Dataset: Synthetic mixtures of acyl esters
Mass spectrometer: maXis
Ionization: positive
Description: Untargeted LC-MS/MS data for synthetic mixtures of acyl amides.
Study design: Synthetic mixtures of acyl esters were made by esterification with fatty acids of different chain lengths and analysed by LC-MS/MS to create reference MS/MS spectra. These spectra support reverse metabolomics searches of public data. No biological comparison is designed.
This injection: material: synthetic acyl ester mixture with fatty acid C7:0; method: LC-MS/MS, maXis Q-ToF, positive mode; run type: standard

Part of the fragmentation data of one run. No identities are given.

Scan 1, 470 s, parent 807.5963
[369.291,27] [370.286,21] [469.279,33] [677.494,224] [678.502,82] [679.507,34]
[804.647,26] [805.580,117] [807.596,999]

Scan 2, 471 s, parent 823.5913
[421.330,62] [427.284,36] [693.489,332] [694.486,130] [695.492,46] [696.519,35]
[823.592,999]

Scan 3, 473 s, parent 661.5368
[395.287,10] [438.327,10] [439.207,11] [461.364,10] [495.256,18] [507.408,11]
[551.327,26] [661.539,999]

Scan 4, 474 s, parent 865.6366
[411.352,9] [619.491,19] [620.510,11] [735.536,178] [736.536,61] [737.543,25]
[863.635,33] [863.712,10] [865.637,999]

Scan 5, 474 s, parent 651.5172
[306.250,30] [307.155,24] [335.186,38] [429.293,75] [435.344,110] [436.348,209]
[437.354,36] [504.384,44] [517.422,93] [518.429,165] [519.430,67] [521.418,148]
[647.527,50] [648.524,999] [649.328,32] [649.448,485] [649.526,444] [651.516,577]

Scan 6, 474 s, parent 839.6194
[209.078,16] [441.299,14] [453.276,16] [455.299,26] [497.349,53] [498.352,14]
[499.280,19] [511.359,37] [577.401,74] [578.414,25] [707.506,125] [708.508,75]
[709.517,157] [710.525,59] [711.522,24] [836.607,21] [837.603,618] [837.741,17]
[839.621,999]

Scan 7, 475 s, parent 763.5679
[355.260,43] [517.423,32] [631.485,43] [633.472,138] [634.474,67] [760.583,94]
[760.655,67] [761.614,50] [763.568,999]

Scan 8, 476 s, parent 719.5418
[267.154,8] [295.190,21] [307.191,48] [309.198,12] [323.217,8] [335.219,35]
[349.234,19] [365.265,6] [377.268,11] [393.298,26] [394.298,7] [395.274,21]
[396.276,11] [397.312,8] [407.307,13] [419.313,23] [433.326,25] [434.329,9]
[435.347,15] [447.344,13] [449.357,10] [451.310,13] [465.315,25] [466.321,9]
[507.367,17] [535.392,7] [549.412,42] [550.419,17] [563.426,35] [564.433,15]
[577.437,10] [589.443,130] [590.446,28] [591.459,10] [717.599,150] [719.542,999]

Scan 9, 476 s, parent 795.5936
[397.263,8] [455.256,10] [533.385,8] [663.482,10] [664.476,9] [665.492,220]
[666.496,97] [667.499,23] [668.500,7] [792.599,23] [793.583,52] [795.594,999]

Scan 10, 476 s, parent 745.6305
[179.112,16] [211.165,22] [221.112,16] [291.231,21] [473.356,25] [477.392,80]
[743.545,34] [743.597,33] [744.046,29] [745.629,999]

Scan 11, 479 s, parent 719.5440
[267.157,28] [307.194,20] [321.203,31] [335.219,63] [395.272,35] [407.312,24]
[409.288,16] [419.309,16] [433.331,16] [449.360,55] [450.366,39] [451.300,44]
[465.320,31] [521.382,30] [535.401,30] [549.413,17] [563.426,41] [577.444,97]
[578.454,27] [589.444,87] [590.448,30] [717.598,881] [719.544,999]

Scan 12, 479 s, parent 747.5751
[181.082,18] [195.096,16] [342.336,20] [355.264,26] [363.253,34] [377.264,16]
[393.299,61] [407.316,47] [423.279,28] [424.282,17] [429.312,16] [477.393,50]
[549.411,49] [563.430,32] [577.442,57] [591.465,36] [592.470,20] [605.475,20]
[607.471,21] [615.453,27] [617.482,41] [618.485,19] [619.455,18] [621.469,272]
[622.465,49] [709.539,17] [744.629,25] [744.775,18] [744.867,25] [745.204,24]
[745.556,158] [745.633,609] [747.574,999]

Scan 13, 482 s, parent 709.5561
[245.225,33] [295.116,28] [303.230,114] [364.260,24] [381.263,45] [382.258,27]
[392.285,29] [405.305,29] [420.321,23] [428.393,69] [433.331,608] [434.334,92]
[575.434,24] [576.430,78] [577.440,35] [579.459,385] [580.464,168] [581.467,43]
[583.468,471] [584.473,104] [705.529,55] [706.531,713] [707.528,336] [709.559,999]

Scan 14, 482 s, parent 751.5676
[621.473,392] [622.471,127] [681.507,42] [748.582,263] [749.484,35] [749.567,175]
[751.570,999]

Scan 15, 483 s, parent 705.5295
[197.156,10] [245.225,13] [295.181,13] [309.207,16] [323.222,15] [337.235,27]
[349.233,23] [351.257,14] [352.243,10] [363.250,53] [364.253,20] [377.262,52]
[381.262,54] [391.282,49] [392.283,14] [405.297,61] [419.312,24] [433.326,27]
[437.287,29] [438.282,10] [449.356,29] [479.336,24] [480.339,12] [493.350,40]
[507.363,27] [521.382,27] [535.396,41] [536.395,13] [575.428,123] [576.438,50]
[577.433,21] [579.457,56] [580.462,13] [591.462,25] [703.582,552] [705.529,999]

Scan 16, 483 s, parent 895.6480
[311.147,26] [313.168,11] [369.280,14] [511.327,12] [605.476,13] [606.476,8]
[635.448,53] [636.444,19] [637.457,10] [765.549,188] [766.551,100] [767.559,24]
[768.555,6] [893.672,17] [895.647,999]

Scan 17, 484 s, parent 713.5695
[153.086,10] [255.137,12] [303.230,61] [304.237,17] [428.387,24] [433.328,321]
[434.333,102] [435.335,13] [449.359,37] [583.470,178] [584.475,62] [585.471,15]
[710.484,9] [710.572,45] [711.567,34] [713.569,999]

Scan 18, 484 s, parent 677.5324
[339.221,12] [391.277,28] [393.298,245] [394.301,55] [395.281,16] [395.305,16]
[405.299,21] [406.306,13] [409.294,20] [447.342,14] [448.349,13] [461.365,15]
[465.356,21] [489.389,14] [507.400,13] [545.454,147] [546.459,64] [547.462,12]
[674.547,11] [675.554,999] [677.534,715]

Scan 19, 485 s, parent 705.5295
[277.216,19] [295.185,21] [337.244,15] [363.256,42] [366.269,19] [377.265,17]
[381.225,66] [382.238,17] [391.282,24] [392.280,15] [405.293,15] [409.296,21]
[433.327,36] [449.362,42] [450.361,16] [461.362,62] [462.366,22] [493.341,18]
[535.392,27] [549.408,30] [550.420,21] [561.419,22] [575.430,146] [576.432,38]
[577.441,36] [578.454,31] [703.586,945] [705.530,999]

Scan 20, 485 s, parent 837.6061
[253.144,19] [481.310,17] [606.479,15] [693.497,14] [707.509,312] [708.508,72]
[709.517,34] [835.631,25] [837.605,999]

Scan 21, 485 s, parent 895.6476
[311.149,82] [313.165,100] [497.303,43] [605.487,21] [606.472,20] [635.456,81]
[765.554,242] [766.551,83] [767.554,51] [891.653,26] [893.672,67] [895.648,999]

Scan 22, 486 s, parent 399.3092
[399.307,999]

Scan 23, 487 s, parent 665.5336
[237.107,12] [521.420,25] [535.434,551] [536.439,225] [537.438,35] [538.450,9]
[607.397,9] [662.535,35] [663.464,166] [665.533,999]

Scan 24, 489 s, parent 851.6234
[365.151,16] [455.237,18] [591.427,123] [592.431,42] [721.524,325] [722.525,152]
[723.542,153] [724.538,65] [848.636,40] [849.638,29] [851.621,999]

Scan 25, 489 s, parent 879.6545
[495.332,51] [749.556,110] [750.550,77] [877.671,70] [879.651,999]

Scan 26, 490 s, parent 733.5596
[295.193,21] [309.207,21] [321.208,18] [335.238,11] [337.237,16] [349.236,35]
[351.252,10] [359.292,11] [363.248,26] [364.259,19] [393.298,23] [397.260,16]
[405.299,13] [407.320,14] [409.290,9] [419.318,23] [433.326,15] [447.345,12]
[448.351,12] [461.359,14] [465.316,26] [479.336,34] [480.344,17] [521.386,27]
[522.378,13] [535.399,13] [549.418,49] [550.413,9] [563.430,43] [564.419,12]
[577.459,11] [603.462,82] [604.464,40] [730.551,9] [731.580,39] [733.559,999]

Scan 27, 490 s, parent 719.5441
[363.249,138] [364.255,41] [379.287,34] [405.294,37] [419.243,21] [419.313,24]
[433.327,33] [449.358,39] [450.363,21] [479.340,26] [493.358,34] [507.366,28]
[521.378,27] [549.412,24] [550.411,22] [577.437,46] [589.453,83] [590.449,30]
[593.474,21] [716.635,24] [717.530,51] [717.600,613] [719.546,999]

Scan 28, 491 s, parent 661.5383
[304.234,14] [321.240,65] [322.243,22] [323.215,37] [337.236,48] [433.329,71]
[434.336,21] [449.362,29] [529.423,400] [530.425,109] [531.435,104] [532.437,30]
[533.439,17] [535.434,22] [659.345,21] [659.522,999] [661.538,821]

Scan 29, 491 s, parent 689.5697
[175.070,24] [255.121,25] [409.254,25] [437.332,23] [479.329,23] [493.367,27]
[561.410,45] [562.415,27] [686.568,45] [687.561,32] [689.570,999]

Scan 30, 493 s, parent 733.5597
[165.085,14] [223.098,12] [255.118,13] [323.225,15] [349.236,31] [350.246,21]
[363.253,22] [397.308,38] [407.311,26] [409.292,22] [419.315,12] [433.338,17]
[447.345,27] [461.356,20] [465.318,20] [479.335,27] [549.413,16] [563.425,28]
[577.446,48] [578.450,28] [591.466,29] [592.474,18] [603.458,71] [604.462,28]
[730.636,13] [731.580,107] [733.558,999]

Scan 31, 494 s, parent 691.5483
[181.079,13] [282.279,18] [300.298,13] [309.237,13] [363.256,13] [367.227,14]
[405.300,37] [419.312,53] [420.319,21] [423.303,19] [451.339,24] [461.361,43]
[465.356,35] [475.377,21] [479.371,15] [489.391,23] [503.410,49] [504.407,20]
[517.432,19] [561.412,18] [689.569,289] [691.547,999]

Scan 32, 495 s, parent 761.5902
[323.221,19] [391.275,27] [393.299,33] [407.311,65] [408.313,34] [435.345,37]
[437.286,20] [549.422,21] [550.417,22] [563.435,26] [577.449,23] [591.459,38]
[605.474,29] [629.470,30] [631.492,39] [635.483,235] [636.496,30] [759.578,202]
[761.591,999]

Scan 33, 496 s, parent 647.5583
[268.263,22] [290.241,21] [321.240,46] [323.257,319] [324.262,60] [347.291,31]
[377.327,17] [391.338,29] [532.444,15] [562.593,14] [605.517,16] [645.543,345]
[647.558,999]

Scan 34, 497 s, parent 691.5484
[367.247,16] [368.243,15] [381.259,32] [382.262,16] [405.300,33] [407.312,10]
[408.296,12] [419.315,29] [423.303,16] [437.319,13] [451.307,11] [451.338,20]
[452.338,10] [465.353,27] [476.382,10] [479.366,12] [480.372,15] [489.386,25]
[493.392,14] [503.414,19] [504.412,10] [517.426,22] [531.440,35] [620.489,11]
[688.552,30] [689.563,90] [691.549,999]

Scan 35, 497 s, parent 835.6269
[435.350,24] [497.309,52] [705.532,140] [706.533,65] [707.537,22] [832.671,21]
[833.612,137] [835.626,999]

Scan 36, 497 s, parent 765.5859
[378.272,14] [394.294,16] [635.487,285] [636.488,114] [637.495,28] [703.981,13]
[761.588,20] [762.592,154] [763.585,75] [765.584,999]

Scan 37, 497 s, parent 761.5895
[311.296,36] [349.232,49] [351.257,33] [377.276,51] [393.301,115] [394.308,31]
[407.311,51] [437.292,39] [438.287,38] [577.447,42] [605.485,66] [629.474,66]
[630.474,47] [635.487,394] [636.490,93] [759.579,491] [761.591,999]

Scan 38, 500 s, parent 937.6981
[341.154,14] [393.294,17] [394.305,15] [525.335,18] [619.498,17] [807.600,117]
[808.586,35] [935.717,18] [937.695,999]

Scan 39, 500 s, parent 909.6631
[311.183,31] [313.161,86] [511.321,54] [619.492,34] [649.471,63] [779.565,175]
[780.577,93] [781.575,38] [907.670,33] [909.663,999]

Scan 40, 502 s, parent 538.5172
[163.074,55] [237.110,41] [295.150,36] [408.418,434] [409.423,153] [426.432,999]
[427.435,301] [428.431,51] [536.614,48]
